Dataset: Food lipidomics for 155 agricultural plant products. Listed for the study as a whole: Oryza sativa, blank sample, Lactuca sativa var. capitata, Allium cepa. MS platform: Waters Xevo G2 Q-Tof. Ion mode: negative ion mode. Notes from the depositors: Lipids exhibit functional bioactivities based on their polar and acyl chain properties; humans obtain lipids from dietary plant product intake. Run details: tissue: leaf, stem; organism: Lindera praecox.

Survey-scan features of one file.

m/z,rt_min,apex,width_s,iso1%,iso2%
134.034,10.95,1.8e2,3,-,-
144.881,10.95,6.1e2,1,-,-
1264.039,10.95,5.4e2,1,-,-
219.845,10.96,3.1e2,2,-,-
324.967,10.96,2.5e2,1,-,-
148.052,10.96,1.7e2,5,-,-
221.836,10.96,1.7e2,3,-,-
320.717,10.96,2.6e2,4,-,-
938.532,10.97,2.0e2,2,-,-
696.469,10.97,1.6e2,2,-,-
447.097,10.97,1.9e2,2,-,-
121.040,10.98,3.4e2,1,-,-
197.809,10.98,3.0e2,3,-,-
146.878,10.98,1.9e2,2,-,-
671.465,10.98,5.3e2,3,-,-
320.712,10.98,2.7e2,2,-,-
144.877,10.99,3.4e2,2,-,-
670.452,10.99,2.0e2,2,-,-
146.967,11.00,2.5e2,3,-,-
695.463,11.00,3.3e2,2,-,-
142.881,11.00,3.1e2,4,-,-
611.537,11.01,2.8e2,2,-,-
257.817,11.01,1.8e2,2,-,-
322.713,11.01,5.4e2,3,-,-
136.054,11.01,1.8e2,1,-,-
951.505,11.01,1.6e2,1,-,-
195.808,11.02,4.1e2,2,-,-
199.802,11.02,1.4e2,2,-,-
320.720,11.02,2.3e2,2,-,-
300.207,11.02,2.6e2,3,-,-
243.956,11.03,1.7e2,2,-,-
693.455,11.03,2.0e2,3,-,-
938.544,11.04,1.6e2,5,-,-
485.282,11.05,3.3e2,1,-,-
107.026,11.05,2.9e2,2,-,-
109.040,11.05,7.1e2,7,-,-
671.461,11.05,6.4e2,2,-,-
127.051,11.05,2.5e2,2,-,-
219.842,11.06,2.8e2,2,-,-
182.836,11.06,2.7e2,3,-,-
